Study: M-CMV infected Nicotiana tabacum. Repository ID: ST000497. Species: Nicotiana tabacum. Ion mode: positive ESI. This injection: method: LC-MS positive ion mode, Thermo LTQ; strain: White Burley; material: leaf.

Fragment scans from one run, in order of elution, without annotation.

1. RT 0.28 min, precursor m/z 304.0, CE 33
m/z	intensidad
199.1	18
284.9	2
285.9	10
286.8	100

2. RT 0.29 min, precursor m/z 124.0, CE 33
m/z	intensidad
67.9	12
106.1	5
106.9	100
123.9	64

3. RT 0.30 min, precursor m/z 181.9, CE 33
m/z	intensidad
133.0	52
134.1	100
135.0	40
136.1	7
148.9	4
161.0	2
162.1	4
163.2	11
163.9	31
165.1	4

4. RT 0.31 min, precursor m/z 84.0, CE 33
m/z	intensidad
83.9	100

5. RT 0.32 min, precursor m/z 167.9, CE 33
m/z	intensidad
83.9	4
85.0	2
120.9	26
121.9	11
123.0	5
132.0	4
134.9	9
139.0	16
140.1	21
148.3	3
149.0	43
149.9	100
150.9	86
168.1	5

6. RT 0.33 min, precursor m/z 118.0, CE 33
m/z	intensidad
72.0	3
74.8	1
84.9	2
89.9	1
99.0	2
100.0	4
101.0	2
117.9	100

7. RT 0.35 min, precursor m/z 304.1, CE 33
m/z	intensidad
199.0	14
285.3	3
286.8	100

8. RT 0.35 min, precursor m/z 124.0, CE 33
m/z	intensidad
56.8	2
67.9	11
106.8	100
123.9	71

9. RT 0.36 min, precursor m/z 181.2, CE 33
m/z	intensidad
132.0	3
133.0	52
134.0	100
135.0	41
136.0	6
148.9	5
153.0	2
162.0	8
163.0	22
164.1	6

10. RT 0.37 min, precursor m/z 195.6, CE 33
m/z	intensidad
89.0	15
132.9	16
133.9	12
135.1	13
138.0	9
149.0	15
150.0	10
151.0	11
163.0	100
163.9	57
167.0	6
177.1	63
178.1	67
179.1	33

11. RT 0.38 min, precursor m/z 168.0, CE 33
m/z	intensidad
83.9	6
85.0	4
107.0	3
121.0	16
121.9	10
123.0	6
131.9	6
134.9	8
139.1	11
140.0	20
148.9	27
149.9	100
151.1	93
167.8	5

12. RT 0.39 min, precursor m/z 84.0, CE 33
m/z	intensidad
83.9	100

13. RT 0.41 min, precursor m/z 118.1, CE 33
m/z	intensidad
71.8	3
73.9	1
74.8	2
85.0	2
89.9	1
98.9	1
99.9	5
100.9	2
118.0	100

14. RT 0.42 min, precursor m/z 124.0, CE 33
m/z	intensidad
67.9	12
105.9	5
107.0	100
123.9	74

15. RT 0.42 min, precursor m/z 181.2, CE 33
m/z	intensidad
132.5	10
133.1	54
134.0	100
135.0	41
136.1	5
148.9	5
152.1	2
161.0	3
162.0	8
163.0	23
164.0	6

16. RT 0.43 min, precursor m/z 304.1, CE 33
m/z	intensidad
111.0	3
199.0	22
285.1	5
286.3	22
287.0	100

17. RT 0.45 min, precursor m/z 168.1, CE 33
m/z	intensidad
84.9	4
120.9	13
122.0	13
123.0	6
125.0	4
132.1	4
134.9	4
136.2	3
139.0	10
140.0	18
141.1	4
148.9	18
149.9	93
150.9	100

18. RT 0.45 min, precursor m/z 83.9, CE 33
m/z	intensidad
83.9	100

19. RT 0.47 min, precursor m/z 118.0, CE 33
m/z	intensidad
71.8	3
73.9	1
74.8	1
84.9	2
89.9	1
98.9	2
100.0	4
101.0	1
118.0	100

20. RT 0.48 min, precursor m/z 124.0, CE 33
m/z	intensidad
56.9	2
67.9	12
106.1	5
107.0	100
123.9	64

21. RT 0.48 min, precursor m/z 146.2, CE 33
m/z	intensidad
57.9	3
71.9	45
74.9	25
112.0	13
127.0	5
128.0	3
129.1	100
146.0	5

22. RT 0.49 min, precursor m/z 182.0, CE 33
m/z	intensidad
132.9	53
134.0	100
134.9	42
136.0	7
148.9	4
161.9	4
163.2	11
164.0	32
165.0	6

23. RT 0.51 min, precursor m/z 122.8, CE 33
m/z	intensidad
94.0	4
95.0	2
103.9	6
104.8	100
112.0	3
123.0	84

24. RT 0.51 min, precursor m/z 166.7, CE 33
m/z	intensidad
121.0	5
134.9	10
139.1	3
148.8	100
166.3	4
167.0	5

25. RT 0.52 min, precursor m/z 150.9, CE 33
m/z	intensidad
123.1	4
132.8	100
150.9	8

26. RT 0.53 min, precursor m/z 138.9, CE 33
m/z	intensidad
68.9	7
82.7	7
92.7	97
94.2	9
95.0	13
97.0	6
108.9	10
109.9	14
111.0	24
120.0	36
120.9	100
126.9	6
129.6	17
139.0	81

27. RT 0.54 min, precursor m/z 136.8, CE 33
m/z	intensidad
88.8	15
89.9	9
91.0	9
92.9	23
103.1	4
103.9	6
107.9	4
109.0	11
117.9	100
118.9	19
137.0	89

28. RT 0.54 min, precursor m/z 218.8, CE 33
m/z	intensidad
200.9	100
218.8	48

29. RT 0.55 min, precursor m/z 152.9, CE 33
m/z	intensidad
123.9	9
133.9	100
135.0	57
152.9	8

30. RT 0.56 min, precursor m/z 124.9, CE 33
m/z	intensidad
84.8	3
92.7	8
97.0	3
106.9	100
125.0	22

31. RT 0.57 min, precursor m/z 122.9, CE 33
m/z	intensidad
103.9	5
104.8	100
122.9	9

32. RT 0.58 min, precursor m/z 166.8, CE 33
m/z	intensidad
120.7	3
134.9	17
148.7	100
166.4	2
167.0	6

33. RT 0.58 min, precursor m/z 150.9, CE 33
m/z	intensidad
132.9	100
150.7	9

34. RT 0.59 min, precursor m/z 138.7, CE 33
m/z	intensidad
82.8	9
92.9	90
95.1	9
101.0	6
103.0	7
108.8	9
110.2	10
110.9	6
120.1	82
121.0	100
122.2	7
126.8	9
129.7	13
139.1	67

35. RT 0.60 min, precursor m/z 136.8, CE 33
m/z	intensidad
88.9	2
89.7	8
90.9	8
93.0	15
94.9	3
103.0	7
104.0	5
108.0	7
108.9	3
115.8	7
117.9	60
118.9	67
127.9	2
137.0	100

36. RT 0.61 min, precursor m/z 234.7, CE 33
m/z	intensidad
163.0	3
188.0	3
189.1	8
202.0	5
207.1	2
215.9	100
217.0	35
234.9	13

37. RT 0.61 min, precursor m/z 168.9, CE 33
m/z	intensidad
122.8	100
141.1	2

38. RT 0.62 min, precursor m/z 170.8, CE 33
m/z	intensidad
122.9	6
123.8	6
124.8	71
152.8	100
170.8	15

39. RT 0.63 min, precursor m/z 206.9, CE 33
m/z	intensidad
122.8	100

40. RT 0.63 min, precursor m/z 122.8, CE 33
m/z	intensidad
105.0	1
122.7	100

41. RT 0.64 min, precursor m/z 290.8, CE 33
m/z	intensidad
206.7	100

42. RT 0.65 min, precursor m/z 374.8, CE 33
m/z	intensidad
290.9	100

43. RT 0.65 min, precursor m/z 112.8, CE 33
m/z	intensidad
57.0	1
66.1	1
67.9	1
69.9	1
81.9	1
83.9	1
94.0	1
95.1	1
112.8	100

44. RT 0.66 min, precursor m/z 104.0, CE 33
m/z	intensidad
104.0	100

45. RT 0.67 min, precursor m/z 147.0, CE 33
m/z	intensidad
129.9	100

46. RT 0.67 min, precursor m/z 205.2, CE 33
m/z	intensidad
169.1	5
170.0	46
186.3	20
187.1	100
187.9	5

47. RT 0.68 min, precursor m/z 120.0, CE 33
m/z	intensidad
73.9	87
101.9	100
119.8	54

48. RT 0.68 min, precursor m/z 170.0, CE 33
m/z	intensidad
55.9	4
73.8	34
77.9	99
79.0	3
102.0	3
122.9	12
134.0	7
141.0	15
150.9	15
152.0	100
153.0	6

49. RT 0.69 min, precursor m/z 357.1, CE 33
m/z	intensidad
170.0	5
338.2	32
339.2	100
340.3	2

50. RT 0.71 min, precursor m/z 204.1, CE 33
m/z	intensidad
158.1	4
168.1	9
169.1	31
185.0	16
186.0	100
187.0	7

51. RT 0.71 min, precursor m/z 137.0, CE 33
m/z	intensidad
90.9	37
92.9	2
108.9	16
118.1	3
118.9	100

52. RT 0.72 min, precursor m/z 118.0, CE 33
m/z	intensidad
86.8	11
100.0	36
101.0	3
117.9	100

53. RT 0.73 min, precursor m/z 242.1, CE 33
m/z	intensidad
79.9	100

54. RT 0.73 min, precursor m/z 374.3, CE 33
m/z	intensidad
170.1	8
338.2	26
339.2	100
355.9	3
357.0	5

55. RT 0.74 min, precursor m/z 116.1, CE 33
m/z	intensidad
69.8	39
84.0	1
115.9	100

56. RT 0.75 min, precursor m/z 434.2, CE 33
m/z	intensidad
255.0	57
416.4	18
417.0	100

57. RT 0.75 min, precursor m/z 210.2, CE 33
m/z	intensidad
192.9	100

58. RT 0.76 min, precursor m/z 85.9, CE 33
m/z	intensidad
85.9	100

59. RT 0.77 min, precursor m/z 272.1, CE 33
m/z	intensidad
254.9	100

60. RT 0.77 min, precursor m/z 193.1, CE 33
m/z	intensidad
129.1	3
139.0	4
146.9	100
157.0	87
164.2	5
165.0	4
174.2	3
174.9	14

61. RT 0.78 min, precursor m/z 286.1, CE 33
m/z	intensidad
124.0	100
251.1	5
269.0	4

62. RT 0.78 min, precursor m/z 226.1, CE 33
m/z	intensidad
103.0	21
123.9	100
124.9	6
192.9	5
207.0	4

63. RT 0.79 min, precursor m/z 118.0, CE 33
m/z	intensidad
99.9	18
100.9	100
118.1	66

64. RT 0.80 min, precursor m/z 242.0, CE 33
m/z	intensidad
188.9	18
206.7	16
223.2	3
224.1	100
225.1	24

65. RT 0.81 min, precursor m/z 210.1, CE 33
m/z	intensidad
174.8	3
193.0	100

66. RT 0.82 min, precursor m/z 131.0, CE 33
m/z	intensidad
114.0	100
131.0	18

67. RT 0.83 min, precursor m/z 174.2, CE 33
m/z	intensidad
69.9	5
83.9	21
85.0	4
112.0	4
128.0	100
129.1	10
156.1	3
157.1	4
174.1	6

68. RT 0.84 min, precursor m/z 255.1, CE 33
m/z	intensidad
122.9	100

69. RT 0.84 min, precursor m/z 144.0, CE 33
m/z	intensidad
83.9	100
144.0	34

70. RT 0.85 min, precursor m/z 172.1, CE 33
m/z	intensidad
83.8	100
85.0	2
125.9	5
128.0	4

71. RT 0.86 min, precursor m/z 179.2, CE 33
m/z	intensidad
73.9	4
106.1	14
132.1	100
133.0	8
136.0	32
137.1	2
148.0	7
160.4	5
161.1	27
162.2	4

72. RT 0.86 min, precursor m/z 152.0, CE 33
m/z	intensidad
123.0	15
123.9	5
132.9	3
134.9	100
152.2	2

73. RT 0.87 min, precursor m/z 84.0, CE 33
m/z	intensidad
84.0	100

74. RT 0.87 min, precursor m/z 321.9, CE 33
m/z	intensidad
278.0	100

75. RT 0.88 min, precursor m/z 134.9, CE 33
m/z	intensidad
87.8	4
88.8	100
106.2	7
106.9	26
116.0	10
116.9	11
135.0	21

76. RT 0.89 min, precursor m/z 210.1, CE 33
m/z	intensidad
175.0	4
192.9	100

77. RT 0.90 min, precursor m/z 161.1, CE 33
m/z	intensidad
130.0	100
130.9	4
131.9	4
133.1	2
142.0	2
143.0	4
144.0	3
161.0	32

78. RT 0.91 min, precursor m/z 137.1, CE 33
m/z	intensidad
136.0	100
137.0	9

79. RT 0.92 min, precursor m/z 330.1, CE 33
m/z	intensidad
162.9	3
198.1	2
216.9	3
240.9	4
258.9	26
276.9	6
295.0	100
312.2	3
312.9	8

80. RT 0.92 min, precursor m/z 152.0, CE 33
m/z	intensidad
88.9	4
123.0	48
124.0	12
132.3	4
133.0	13
134.1	21
135.0	100
152.0	23

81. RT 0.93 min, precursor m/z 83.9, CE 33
m/z	intensidad
83.9	100

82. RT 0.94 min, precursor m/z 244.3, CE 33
m/z	intensidad
81.9	3
83.8	100
85.0	4
143.9	7
175.0	2
199.0	7
215.2	26
216.2	4
225.1	3
226.0	2
227.1	8

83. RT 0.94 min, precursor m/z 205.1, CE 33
m/z	intensidad
84.0	5
149.1	3
169.3	12
170.0	27
174.2	3
176.0	7
176.9	2
184.2	6
186.1	44
187.1	100
188.1	7
197.2	2

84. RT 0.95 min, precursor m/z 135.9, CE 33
m/z	intensidad
88.9	4
106.9	1
116.9	1
117.9	1
135.8	100

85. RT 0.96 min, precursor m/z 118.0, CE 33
m/z	intensidad
71.9	100
118.0	38

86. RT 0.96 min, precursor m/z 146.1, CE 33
m/z	intensidad
59.9	7
86.0	15
86.9	44
103.9	41
105.0	1
110.9	1
127.0	3
127.9	61
128.9	34
145.9	100

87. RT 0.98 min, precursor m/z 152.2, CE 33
m/z	intensidad
89.0	5
106.8	3
123.0	100
124.1	19
125.1	4
132.9	16
133.9	11
135.0	30
152.0	21

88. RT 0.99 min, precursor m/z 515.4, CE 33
m/z	intensidad
258.1	8
284.1	13
297.3	8
341.2	100
342.2	20
432.3	21
433.3	5
458.3	34
459.4	7
469.5	22
470.5	6
472.5	8
497.4	24
498.5	6

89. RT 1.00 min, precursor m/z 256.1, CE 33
m/z	intensidad
123.8	100

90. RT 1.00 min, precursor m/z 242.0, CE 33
m/z	intensidad
224.2	10
224.9	100

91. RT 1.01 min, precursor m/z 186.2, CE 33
m/z	intensidad
83.8	100
85.0	3
142.0	44
142.9	2
167.0	2
168.1	8
168.9	3
